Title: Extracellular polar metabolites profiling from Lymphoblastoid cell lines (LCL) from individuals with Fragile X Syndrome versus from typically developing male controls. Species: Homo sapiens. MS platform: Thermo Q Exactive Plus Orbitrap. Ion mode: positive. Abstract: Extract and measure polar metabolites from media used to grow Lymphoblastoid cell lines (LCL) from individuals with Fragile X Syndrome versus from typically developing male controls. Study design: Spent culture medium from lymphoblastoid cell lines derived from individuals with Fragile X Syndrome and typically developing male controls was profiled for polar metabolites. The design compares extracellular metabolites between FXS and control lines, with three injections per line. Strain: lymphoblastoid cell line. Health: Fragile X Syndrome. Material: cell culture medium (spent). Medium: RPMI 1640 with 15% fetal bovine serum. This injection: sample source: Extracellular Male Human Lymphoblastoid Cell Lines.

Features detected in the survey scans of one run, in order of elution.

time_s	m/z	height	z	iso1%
503	286.151	2.7e5	-	-
503	315.127	2.0e5	-	-
503	188.012	1.8e5	-	-
503	153.066	1.6e5	-	-
503	337.096	1.2e5	-	-
503	456.105	1.1e5	-	-
503	337.109	9.8e4	-	-
504	110.060	3.2e5	-	-
504	74.024	2.1e5	-	-
504	160.108	2.1e5	-	-
504	359.091	2.1e5	-	-
504	912.593	1.6e5	-	-
504	170.055	1.5e5	-	-
506	88.040	2.7e5	-	-
506	130.035	2.6e5	-	-
506	225.123	1.5e5	-	-
506	337.044	1.1e5	-	-
506	130.030	1.0e5	-	-
506	83.050	1.0e5	-	-
506	91.055	9.3e4	-	-
507	212.100	2.9e5	-	-
507	357.031	2.7e5	-	-
507	912.662	2.5e5	-	-
507	855.869	2.3e5	-	-
507	230.007	1.7e5	-	-
507	261.144	1.6e5	-	-
507	279.159	1.4e5	-	-
507	525.082	1.2e5	-	-
507	359.026	1.2e5	-	-
507	239.102	1.0e5	-	-
507	117.960	9.1e4	-	-
507	211.029	8.8e4	-	-
507	70.029	7.7e4	-	-
507	100.040	7.4e4	-	-
509	103.087	1.9e5	-	-
509	127.087	1.5e5	-	-
509	511.066	9.5e4	-	-
509	323.081	9.0e4	-	-
509	252.144	7.6e4	-	-
510	345.075	2.0e5	-	-
